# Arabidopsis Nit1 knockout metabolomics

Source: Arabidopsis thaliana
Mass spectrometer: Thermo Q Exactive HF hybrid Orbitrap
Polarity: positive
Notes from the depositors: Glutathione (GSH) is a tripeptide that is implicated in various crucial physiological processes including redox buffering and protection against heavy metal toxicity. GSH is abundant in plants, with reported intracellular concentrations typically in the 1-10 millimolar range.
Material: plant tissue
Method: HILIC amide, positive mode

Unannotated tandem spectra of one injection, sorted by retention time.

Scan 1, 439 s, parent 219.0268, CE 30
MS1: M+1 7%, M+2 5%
strong (>30%): 95.049 141.001
medium (5-30%): 53.039 105.045 219.026

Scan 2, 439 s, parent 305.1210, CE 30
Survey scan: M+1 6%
strong (>30%): 305.121
weak (<5%): 218.083

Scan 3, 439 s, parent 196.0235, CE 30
strong (>30%): 81.070 84.044 95.086

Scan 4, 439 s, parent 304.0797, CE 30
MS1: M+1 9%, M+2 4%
strong (>30%): 304.080
weak (<5%): 68.388 82.468 82.474 117.267 273.612

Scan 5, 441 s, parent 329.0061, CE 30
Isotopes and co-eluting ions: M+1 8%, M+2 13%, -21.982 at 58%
strong (>30%): 285.016 329.006
medium (5-30%): 168.046

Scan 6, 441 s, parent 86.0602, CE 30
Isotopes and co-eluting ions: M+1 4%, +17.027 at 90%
strong (>30%): 86.060
weak (<5%): 69.034

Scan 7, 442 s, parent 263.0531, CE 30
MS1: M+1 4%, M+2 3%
strong (>30%): 263.053
weak (<5%): 112.032 220.026

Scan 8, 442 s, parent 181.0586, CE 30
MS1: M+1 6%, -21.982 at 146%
strong (>30%): 181.059
weak (<5%): 149.060

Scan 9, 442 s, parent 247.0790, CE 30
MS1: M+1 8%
strong (>30%): 247.079
weak (<5%): 218.042

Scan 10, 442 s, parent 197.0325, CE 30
strong (>30%): 197.173
weak (<5%): 197.129

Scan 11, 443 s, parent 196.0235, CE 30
strong (>30%): 81.070 84.045 95.086

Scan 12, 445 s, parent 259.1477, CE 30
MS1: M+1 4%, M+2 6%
strong (>30%): 122.925 217.596
medium (5-30%): 55.668 92.156 97.276 180.127

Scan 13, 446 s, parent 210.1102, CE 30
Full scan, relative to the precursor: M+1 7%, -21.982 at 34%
strong (>30%): 210.110
medium (5-30%): 95.049 141.001
weak (<5%): 105.045 138.109

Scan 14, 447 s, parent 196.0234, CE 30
strong (>30%): 81.070 84.045 95.086

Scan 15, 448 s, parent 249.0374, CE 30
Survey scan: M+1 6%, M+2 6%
strong (>30%): 249.038
medium (5-30%): 112.896 218.813 239.005

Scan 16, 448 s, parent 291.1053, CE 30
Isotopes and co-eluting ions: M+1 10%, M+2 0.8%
strong (>30%): 291.105
weak (<5%): 291.029 291.044 291.167 291.182

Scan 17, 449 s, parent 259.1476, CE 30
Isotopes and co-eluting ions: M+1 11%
strong (>30%): 122.925
medium (5-30%): 69.631 91.411 103.145 116.185 186.499 191.351

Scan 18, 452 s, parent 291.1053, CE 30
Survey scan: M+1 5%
strong (>30%): 291.105
weak (<5%): 273.122

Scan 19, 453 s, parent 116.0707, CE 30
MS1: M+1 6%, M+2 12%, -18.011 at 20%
strong (>30%): 70.065
medium (5-30%): 116.071

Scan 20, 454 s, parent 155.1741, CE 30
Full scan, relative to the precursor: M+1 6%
strong (>30%): 87.044 155.174

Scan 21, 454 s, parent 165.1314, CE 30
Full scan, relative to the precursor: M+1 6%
strong (>30%): 165.131
medium (5-30%): 103.039
weak (<5%): 85.029 105.110

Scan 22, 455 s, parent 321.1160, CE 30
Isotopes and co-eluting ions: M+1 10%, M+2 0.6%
strong (>30%): 321.116
weak (<5%): 321.026 321.187 321.205

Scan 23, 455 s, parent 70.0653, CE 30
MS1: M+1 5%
strong (>30%): 70.065
weak (<5%): 68.050

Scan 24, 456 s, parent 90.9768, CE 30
strong (>30%): 77.355 79.667 80.424 86.896

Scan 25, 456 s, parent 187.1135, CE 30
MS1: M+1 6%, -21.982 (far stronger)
strong (>30%): 125.021 187.113
weak (<5%): 143.032

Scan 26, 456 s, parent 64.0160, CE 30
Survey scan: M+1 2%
strong (>30%): 53.697

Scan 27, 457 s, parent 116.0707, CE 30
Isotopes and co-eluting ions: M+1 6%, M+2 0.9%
strong (>30%): 70.065
medium (5-30%): 116.071

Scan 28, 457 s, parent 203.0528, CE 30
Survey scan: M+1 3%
strong (>30%): 203.053
weak (<5%): 86.097 100.076 140.071

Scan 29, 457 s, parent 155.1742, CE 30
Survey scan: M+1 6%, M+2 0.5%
strong (>30%): 87.044 155.174
medium (5-30%): 69.137

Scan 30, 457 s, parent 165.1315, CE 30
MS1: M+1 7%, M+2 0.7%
strong (>30%): 165.131
medium (5-30%): 103.039
weak (<5%): 85.029 105.110

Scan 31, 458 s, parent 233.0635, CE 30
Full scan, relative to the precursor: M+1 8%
strong (>30%): 233.063
weak (<5%): 233.008 233.118

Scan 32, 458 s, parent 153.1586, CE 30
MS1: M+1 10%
strong (>30%): 153.158
medium (5-30%): 85.029

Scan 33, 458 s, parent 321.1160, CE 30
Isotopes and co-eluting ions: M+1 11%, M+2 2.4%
strong (>30%): 321.116
weak (<5%): 321.027 321.203

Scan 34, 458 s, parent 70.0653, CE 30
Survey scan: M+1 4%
strong (>30%): 70.065
weak (<5%): 68.050

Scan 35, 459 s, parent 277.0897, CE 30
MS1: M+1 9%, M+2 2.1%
strong (>30%): 277.090
weak (<5%): 277.018 277.159

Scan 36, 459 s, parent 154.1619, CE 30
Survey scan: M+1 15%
strong (>30%): 154.162
medium (5-30%): 66.116 67.119 68.130 87.044
weak (<5%): 67.113 69.133

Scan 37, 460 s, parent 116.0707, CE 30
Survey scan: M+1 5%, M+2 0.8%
strong (>30%): 70.065
medium (5-30%): 116.071

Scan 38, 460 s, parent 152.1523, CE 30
strong (>30%): 152.152
weak (<5%): 152.072 152.174 152.181

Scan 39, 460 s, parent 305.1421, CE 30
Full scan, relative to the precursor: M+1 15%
strong (>30%): 305.142
medium (5-30%): 143.089
weak (<5%): 169.068 187.079

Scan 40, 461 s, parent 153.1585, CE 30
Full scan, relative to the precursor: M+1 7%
strong (>30%): 153.159
medium (5-30%): 66.116 68.130

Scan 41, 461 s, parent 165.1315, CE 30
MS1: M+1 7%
strong (>30%): 165.131
medium (5-30%): 103.039
weak (<5%): 85.028 105.110

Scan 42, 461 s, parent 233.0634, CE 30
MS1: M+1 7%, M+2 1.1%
strong (>30%): 233.063
weak (<5%): 216.008

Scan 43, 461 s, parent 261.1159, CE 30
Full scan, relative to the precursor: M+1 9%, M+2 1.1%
strong (>30%): 261.116
medium (5-30%): 99.063
weak (<5%): 169.068 187.079

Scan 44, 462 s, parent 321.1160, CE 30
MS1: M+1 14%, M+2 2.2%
strong (>30%): 321.116
weak (<5%): 321.204

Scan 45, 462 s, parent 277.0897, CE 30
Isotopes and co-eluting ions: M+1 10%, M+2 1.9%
strong (>30%): 277.090
weak (<5%): 277.160

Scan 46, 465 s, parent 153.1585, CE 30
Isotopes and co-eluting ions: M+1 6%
strong (>30%): 153.159
medium (5-30%): 66.116 68.130

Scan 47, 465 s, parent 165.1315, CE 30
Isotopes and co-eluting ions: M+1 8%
strong (>30%): 165.131
medium (5-30%): 103.039
weak (<5%): 85.029 105.110

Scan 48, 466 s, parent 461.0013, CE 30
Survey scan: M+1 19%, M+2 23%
strong (>30%): 461.001
weak (<5%): 102.950 119.085 144.897

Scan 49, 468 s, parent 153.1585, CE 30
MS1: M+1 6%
strong (>30%): 153.158
medium (5-30%): 66.116 68.130

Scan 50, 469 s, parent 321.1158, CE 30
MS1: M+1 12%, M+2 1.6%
strong (>30%): 321.116
weak (<5%): 321.204

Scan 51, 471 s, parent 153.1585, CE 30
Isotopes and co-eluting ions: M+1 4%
strong (>30%): 153.159
weak (<5%): 94.065 107.085 136.022

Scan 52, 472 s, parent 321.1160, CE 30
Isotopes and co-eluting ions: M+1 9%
strong (>30%): 321.116
weak (<5%): 80.275 154.086 217.418

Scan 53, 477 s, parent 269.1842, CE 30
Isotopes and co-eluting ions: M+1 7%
strong (>30%): 135.096
medium (5-30%): 93.074

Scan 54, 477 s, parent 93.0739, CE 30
strong (>30%): 93.074
medium (5-30%): 76.744
weak (<5%): 75.293 81.120 82.510 83.019

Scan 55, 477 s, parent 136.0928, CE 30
strong (>30%): 93.074 94.077
weak (<5%): 90.074 91.077 118.088

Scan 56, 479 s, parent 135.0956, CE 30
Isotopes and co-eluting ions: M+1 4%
strong (>30%): 93.074 135.096

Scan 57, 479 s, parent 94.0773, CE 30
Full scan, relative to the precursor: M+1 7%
strong (>30%): 66.859 77.153 77.753 79.250 86.327 94.078

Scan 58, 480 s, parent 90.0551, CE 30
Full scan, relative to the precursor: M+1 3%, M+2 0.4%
strong (>30%): 90.055

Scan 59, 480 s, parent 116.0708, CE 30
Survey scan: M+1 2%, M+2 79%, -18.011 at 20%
strong (>30%): 70.065
medium (5-30%): 116.071

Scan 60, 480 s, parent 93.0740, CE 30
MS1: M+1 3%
strong (>30%): 64.844 72.938 80.953 85.582 93.074
